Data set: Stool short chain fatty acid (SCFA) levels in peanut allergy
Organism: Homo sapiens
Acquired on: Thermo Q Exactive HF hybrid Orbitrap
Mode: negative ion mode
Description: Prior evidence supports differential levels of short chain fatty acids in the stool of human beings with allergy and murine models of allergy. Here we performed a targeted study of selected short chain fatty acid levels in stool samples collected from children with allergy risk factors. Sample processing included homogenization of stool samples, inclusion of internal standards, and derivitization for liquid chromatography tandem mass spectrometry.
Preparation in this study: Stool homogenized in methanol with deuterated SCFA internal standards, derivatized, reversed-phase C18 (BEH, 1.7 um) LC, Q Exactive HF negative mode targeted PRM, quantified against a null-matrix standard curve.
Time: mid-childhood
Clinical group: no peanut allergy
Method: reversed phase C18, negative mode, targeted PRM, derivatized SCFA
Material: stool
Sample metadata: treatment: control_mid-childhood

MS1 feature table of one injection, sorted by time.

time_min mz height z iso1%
6.43 218.9574 7.2e3 - -
6.43 163.9402 7.0e3 - -
6.43 333.9148 6.7e3 - -
6.43 215.0666 6.5e3 - -
6.43 247.8897 7.1e3 - -
6.43 159.1015 6.4e3 - -
6.44 299.1132 9.4e3 - -
6.44 222.9188 8.6e3 - -
6.44 345.8637 7.9e3 - -
6.44 417.9247 6.4e3 - -
6.44 210.9492 1.0e4 - -
6.44 269.0850 8.4e3 - -
6.44 322.8925 6.1e3 - -
6.45 292.0573 1.4e4 - -
6.45 251.9015 6.7e3 - -
6.45 259.8158 6.3e3 - -
6.45 273.9230 7.7e3 - -
6.45 168.9476 7.0e3 - -
6.46 301.1289 7.0e3 - -
6.46 159.9641 6.6e3 - -
6.46 263.8890 1.0e4 - -
6.46 323.9001 7.4e3 - -
6.46 385.9385 7.1e3 - -
6.46 387.8759 6.9e3 - -
6.46 318.9517 6.8e3 - -
6.47 231.1232 8.3e3 - -
6.47 180.9115 7.1e3 - -
6.47 231.8626 7.0e3 - -
6.47 286.0833 7.0e3 - -
6.47 172.8292 6.2e3 - -
6.47 197.8071 9.2e3 - -
6.47 307.0618 7.3e3 - -
6.47 226.1100 6.8e3 - -
6.47 198.9218 6.7e3 - -
6.48 264.0623 1.4e4 - -
6.48 240.9103 1.2e4 - -
6.48 259.9089 7.3e3 - -
6.48 244.9390 6.7e3 - -
6.48 172.8669 6.3e3 - -
6.48 326.8792 6.6e3 - -
6.48 357.1375 6.4e3 - -
6.49 176.8996 7.7e3 - -
6.49 200.9972 6.7e3 - -
6.49 186.1126 6.6e3 - -
6.50 242.8743 8.7e3 - -
6.50 432.8647 7.2e3 - -
6.50 371.1529 7.7e3 - -
6.50 369.8607 7.1e3 - -
6.50 190.9463 6.4e3 - -
6.51 209.0117 6.8e3 - -
6.52 174.9963 1.8e4 - -
6.52 252.0985 1.6e4 - -
6.52 181.0151 1.1e4 - -
6.52 174.9152 8.2e3 - -
6.52 282.9494 7.2e3 - -
6.52 355.8558 6.3e3 - -
6.52 169.8325 1.1e4 - -
6.52 220.9232 7.3e3 - -
6.52 156.0654 6.2e3 - -
6.53 218.8734 6.3e3 - -
6.53 384.8932 7.2e3 - -
6.53 151.0389 6.2e3 - -
6.54 265.9273 8.6e3 - -
6.54 219.8447 7.2e3 - -
6.54 216.8886 6.2e3 - -
6.54 307.8556 6.1e3 - -
6.54 179.0339 7.4e3 - -
6.54 204.8920 6.9e3 - -
6.55 235.8617 7.7e3 - -
6.55 319.8887 7.0e3 - -
6.55 226.1100 8.3e3 - -
6.55 291.8742 6.3e3 - -
6.55 222.9188 6.3e3 - -
6.56 234.1575 7.1e3 - -
6.56 180.9296 1.2e4 - -
6.56 271.0642 8.7e3 - -
6.56 318.9517 6.6e3 - -
6.57 336.0406 7.1e3 - -
6.57 152.8825 6.5e3 - -
6.57 271.1185 1.3e4 - -
6.57 296.9507 6.1e3 - -
6.58 172.8292 6.5e3 - -
6.58 213.0373 6.1e3 - -
6.58 165.8932 1.1e4 - -
6.58 241.1076 8.6e3 - -
6.58 267.9234 8.3e3 - -
6.58 207.0113 6.4e3 - -
6.59 181.0152 1.1e4 - -
6.59 174.0843 7.7e3 - -
6.59 274.9599 6.6e3 - -
6.59 352.8729 6.2e3 - -
6.60 168.8352 9.3e3 - -
6.60 196.9210 6.9e3 - -
6.60 160.9143 1.7e4 - -
6.60 168.9477 6.9e3 - -
6.60 368.9189 6.1e3 - -
6.61 337.1150 2.2e4 - -
6.61 159.9807 8.5e3 - -
6.61 279.9542 7.4e3 - -
6.62 204.8920 7.4e3 - -
6.62 384.8622 6.5e3 - -
6.62 273.0977 6.8e3 - -
6.63 324.9421 7.5e3 - -
6.63 259.9090 6.3e3 - -
6.63 403.8779 8.5e3 - -
6.63 176.8996 6.2e3 - -
6.64 280.0935 1.5e4 - -
6.64 201.9052 1.1e4 - -
6.64 259.0132 6.4e3 - -
6.64 306.8584 6.3e3 - -
6.64 201.1123 7.2e3 - -
6.65 289.9054 1.4e4 - -
6.65 255.0102 1.4e4 - -
6.65 377.9504 1.0e4 - -
6.65 247.9628 9.2e3 - -
6.65 166.0134 7.7e3 - -
6.65 245.8925 6.4e3 - -
6.65 299.9341 1.7e4 - -
6.65 281.0096 1.5e4 - -
6.65 291.9024 8.6e3 - -
6.65 217.1074 7.6e3 - -
6.65 298.1560 7.0e3 - -
6.66 267.1177 1.5e4 - -
6.66 430.9279 6.5e3 - -
6.66 329.1101 2.4e4 - -
6.66 302.0910 1.4e4 - -
6.66 402.1165 6.7e3 - -
6.66 306.8770 6.7e3 - -
6.67 422.2076 7.7e3 - -
6.67 449.2265 1.9e4 - -
6.67 175.0601 7.2e3 - -
6.67 165.9295 6.9e3 - -
6.68 432.2361 1.1e4 - -
6.68 448.2185 7.8e3 - -
6.68 231.1232 6.6e3 - -
6.68 220.8704 6.1e3 - -
6.68 352.9117 9.8e3 - -
6.68 385.2230 9.7e3 - -
6.68 209.9182 8.4e3 - -
6.68 357.1374 8.2e3 - -
6.68 168.9478 7.1e3 - -
6.68 384.8622 6.6e3 - -
6.69 234.0514 9.8e3 - -
6.69 312.8752 6.8e3 - -
6.70 247.8897 7.1e3 - -
6.70 345.8637 7.1e3 - -
6.70 387.8758 7.1e3 - -
6.70 249.0317 7.6e3 - -
6.70 176.8162 7.5e3 - -
6.70 217.0710 6.7e3 - -
6.70 307.8555 6.4e3 - -
6.70 207.0113 6.2e3 - -
6.71 199.0967 2.1e4 - -
6.71 237.9555 8.4e3 - -
6.71 180.9115 7.1e3 - -
6.71 427.1514 1.1e4 - -
6.71 444.8906 6.7e3 - -
6.71 366.9302 6.4e3 - -
6.71 173.0445 6.3e3 - -
6.72 238.0464 9.1e3 - -
6.72 387.1480 8.5e3 - -
6.72 426.8477 7.5e3 - -
6.73 177.9046 7.2e3 - -
6.73 241.0724 6.1e3 - -
6.73 313.8801 6.6e3 - -
6.74 165.9295 8.1e3 - -
6.74 269.0486 6.5e3 - -
6.74 365.8884 1.2e4 - -
6.74 326.8790 6.6e3 - -
6.74 296.9507 6.4e3 - -
6.74 268.9203 7.9e3 - -
6.74 433.8362 6.6e3 - -
6.74 204.9659 6.6e3 - -
6.74 318.9517 6.1e3 - -
6.75 188.1000 2.1e4 - -
6.75 155.1429 8.0e3 - -
6.75 462.8788 7.1e3 - -
6.75 234.1575 6.9e3 - -
6.75 291.8743 6.8e3 - -
6.75 355.1259 7.6e3 - -
6.76 319.8888 7.1e3 - -
6.76 259.9089 6.7e3 - -
6.76 298.1559 6.2e3 - -
6.76 292.1300 2.0e4 - -
6.76 314.8734 7.8e3 - -
6.77 154.0134 2.2e4 - -
6.77 233.9175 7.2e3 - -
6.77 215.0666 6.4e3 - -
6.77 369.9052 8.0e3 - -
6.77 235.8612 7.3e3 - -
6.77 213.0373 6.6e3 - -
6.77 352.9117 6.4e3 - -
6.77 151.0389 6.3e3 - -
6.77 319.1043 2.3e4 - -
6.77 174.9135 1.7e4 - -
6.77 315.0905 1.7e4 - -
6.77 159.1015 7.5e3 - -
6.77 265.9101 7.1e3 - -
6.77 424.9111 6.5e3 - -
6.77 398.8860 6.3e3 - -
6.79 212.0193 2.5e4 - -
6.79 254.9052 9.4e3 - -
6.79 261.8506 9.1e3 - -
6.79 487.1691 8.4e3 - -
6.79 174.0843 7.4e3 - -
6.79 306.8583 6.7e3 - -
6.79 282.9494 6.3e3 - -
6.79 168.9478 7.5e3 - -
6.79 335.0994 6.6e3 - -
6.79 297.0951 6.4e3 - -
6.79 189.0759 6.9e3 - -
6.80 251.0895 7.2e3 - -
6.80 279.9542 7.2e3 - -
6.80 397.1297 7.8e3 - -
6.80 199.0016 6.6e3 - -
6.80 386.8618 6.3e3 - -
6.80 312.8752 6.3e3 - -
6.80 218.8733 6.2e3 - -
6.81 187.0134 7.3e3 - -
6.81 183.9136 7.2e3 - -
6.81 387.8757 6.3e3 - -
6.81 175.0601 8.2e3 - -
6.81 219.9493 8.1e3 - -
6.81 176.8831 7.2e3 - -
6.81 373.9046 6.5e3 - -
6.81 368.9188 6.2e3 - -
6.82 287.9053 6.5e3 - -
6.82 246.8859 1.6e4 - -
6.82 171.1016 9.0e3 - -
6.82 198.9218 7.1e3 - -
6.82 209.0117 7.0e3 - -
6.82 291.8741 6.7e3 - -
6.82 188.8866 6.2e3 - -
6.82 230.1109 8.5e3 - -
6.82 251.9014 7.3e3 - -
6.83 267.8865 7.9e3 - -
6.83 166.0134 6.3e3 - -
6.85 324.9422 7.4e3 - -
6.85 238.8704 6.5e3 - -
6.85 165.0294 6.4e3 - -
6.85 277.0665 1.4e4 - -
6.85 210.9828 9.4e3 - -
6.85 280.0935 8.9e3 - -
6.85 207.9753 6.5e3 - -
6.85 212.8862 6.5e3 - -
6.86 432.8648 7.4e3 - -
6.86 257.1390 6.4e3 - -
6.87 196.9430 1.4e4 - -
6.87 197.8070 8.2e3 - -
6.87 352.8730 6.8e3 - -
6.87 220.9232 6.6e3 - -
6.87 224.8823 1.4e4 - -
6.88 213.9309 1.4e4 - -
6.89 309.0410 1.8e4 - -
6.89 244.9849 1.8e4 - -
6.89 317.0614 1.7e4 - -
6.89 480.1266 1.1e4 - -
6.89 415.9848 2.7e4 - -
6.89 305.0001 2.2e4 - -
6.89 482.1271 2.2e4 - -
6.89 293.0299 1.9e4 - -
6.89 328.1000 1.7e4 - -
6.89 289.1198 1.7e4 - -
6.89 162.0185 1.6e4 - -
6.89 384.8744 9.0e3 - -
6.90 494.0010 2.1e4 - -
6.90 244.9472 2.0e4 - -
6.90 364.8772 1.9e4 - -
6.90 376.9036 1.8e4 - -
6.90 327.1267 1.8e4 - -
6.90 288.9529 1.5e4 - -
6.90 313.0287 1.3e4 - -
6.90 391.8964 1.2e4 - -
6.90 349.9944 2.1e4 - -
6.90 317.0242 2.0e4 - -
6.90 283.9131 1.8e4 - -
6.90 160.9141 1.6e4 - -
6.90 313.0001 1.4e4 - -
6.90 170.8697 1.3e4 - -
6.90 272.8984 1.2e4 - -
6.91 277.0963 2.3e4 - -
6.91 200.9855 2.3e4 - -
6.91 327.0843 2.1e4 - -
6.91 331.0395 1.9e4 - -
6.91 180.9299 1.3e4 - -
6.91 397.1298 1.2e4 - -
6.91 174.9959 2.2e4 - -
6.91 153.0516 2.1e4 - -
6.91 251.1482 2.0e4 - -
6.91 154.9950 1.8e4 - -
6.91 197.1084 1.6e4 - -
6.92 252.0744 2.7e4 - -
6.92 349.0787 2.5e4 - -
6.92 228.9629 1.9e4 - -
6.92 384.8840 1.8e4 - -
6.92 210.9830 1.5e4 - -
6.92 181.0153 1.5e4 - -
6.92 383.0165 1.2e4 - -
6.92 390.8915 1.2e4 - -
6.92 178.0248 1.2e4 - -
6.92 224.9206 2.8e4 - -
6.92 442.8935 2.6e4 - -
6.92 169.0909 2.3e4 - -
6.92 311.0024 2.1e4 - -
6.92 295.0278 2.0e4 - -
6.92 316.8868 1.7e4 - -
6.92 251.0064 1.6e4 - -
6.93 196.9459 2.4e4 - -
6.93 292.8701 2.2e4 - -
6.93 244.9849 2.2e4 - -
6.93 242.0568 2.1e4 - -
6.93 160.9141 2.0e4 - -
6.93 379.9214 1.9e4 - -
6.93 174.9136 1.9e4 - -
6.93 338.1354 1.6e4 - -
6.93 180.9282 1.5e4 - -
6.93 159.9807 1.3e4 - -
6.93 183.1016 1.1e4 - -
6.93 288.9361 2.8e4 - -
6.93 248.8864 1.5e4 - -
6.93 188.9323 1.5e4 - -
6.94 210.0727 2.8e4 - -
6.94 257.1026 2.4e4 - -
6.94 231.0868 2.3e4 - -
6.94 181.9366 1.6e4 - -
6.94 178.8143 1.4e4 - -
6.94 244.8876 1.3e4 - -
6.94 165.0658 2.6e4 - -
6.94 211.0908 2.6e4 - -
6.94 218.3203 2.4e4 - -
6.94 307.8900 1.1e4 - -
6.94 356.9236 1.1e4 - -
6.95 306.0398 2.3e4 - -
6.95 401.9250 2.0e4 - -
6.95 171.9399 1.3e4 - -
6.95 420.8407 1.3e4 - -
6.95 397.1298 1.3e4 - -
6.95 391.8964 1.2e4 - -
6.96 245.0461 2.4e4 - -
6.96 239.0531 1.5e4 - -
6.96 155.8729 9.5e3 - -
6.96 195.0595 7.7e3 - -
6.96 332.9372 2.4e4 - -
6.96 215.0090 2.0e4 - -
6.96 222.8852 1.8e4 - -
6.96 297.9003 1.7e4 - -
6.96 330.1458 1.7e4 - -
6.96 152.0453 1.4e4 - -
6.96 269.1028 1.4e4 - -
6.96 162.0185 1.1e4 - -
6.96 180.9301 9.4e3 - -
6.96 181.9309 9.0e3 - -
6.97 215.0917 1.3e4 - -
6.97 181.0152 1.3e4 - -
6.97 362.8737 1.2e4 - -
6.97 168.9476 1.2e4 - -
6.97 273.9180 1.1e4 - -
6.97 272.0652 9.8e3 - -
6.97 289.9966 8.5e3 - -
6.97 318.9515 7.8e3 - -
6.97 398.8860 6.1e3 - -
6.97 298.1040 1.7e4 - -
6.97 227.9661 1.6e4 - -
6.97 244.9597 1.4e4 - -
6.97 358.8605 1.4e4 - -
6.97 308.9583 1.3e4 - -
6.97 455.1262 1.2e4 - -
6.97 377.8666 9.3e3 - -
6.97 170.8698 9.0e3 - -
6.97 259.1183 9.4e3 - -
6.97 173.0445 7.8e3 - -
6.98 249.9044 1.6e4 - -
6.98 266.9941 7.9e3 - -
6.98 275.9056 1.1e4 - -
6.98 309.8697 9.8e3 - -
6.98 200.0097 8.9e3 - -
6.98 160.8915 8.2e3 - -
6.99 330.8986 1.4e4 - -
6.99 197.0809 1.2e4 - -
6.99 169.0495 9.6e3 - -
6.99 384.8932 6.3e3 - -
6.99 187.0602 9.9e3 - -
6.99 208.9160 7.0e3 - -
6.99 428.8445 6.7e3 - -
7.00 294.9846 1.2e4 - -
7.00 162.8379 1.1e4 - -
7.00 160.9140 1.5e4 - -
7.00 339.9080 1.1e4 - -
7.00 154.9453 7.8e3 - -
7.00 284.8858 7.7e3 - -
7.00 298.0831 6.9e3 - -
7.00 295.8813 6.4e3 - -
7.00 180.9115 6.1e3 - -
7.01 316.9055 1.7e4 - -
7.01 280.0934 7.3e3 - -
7.01 299.1132 6.8e3 - -
7.01 312.9349 6.3e3 - -
7.01 189.0759 6.1e3 - -
7.01 345.9012 9.9e3 - -
7.01 177.9045 7.5e3 - -
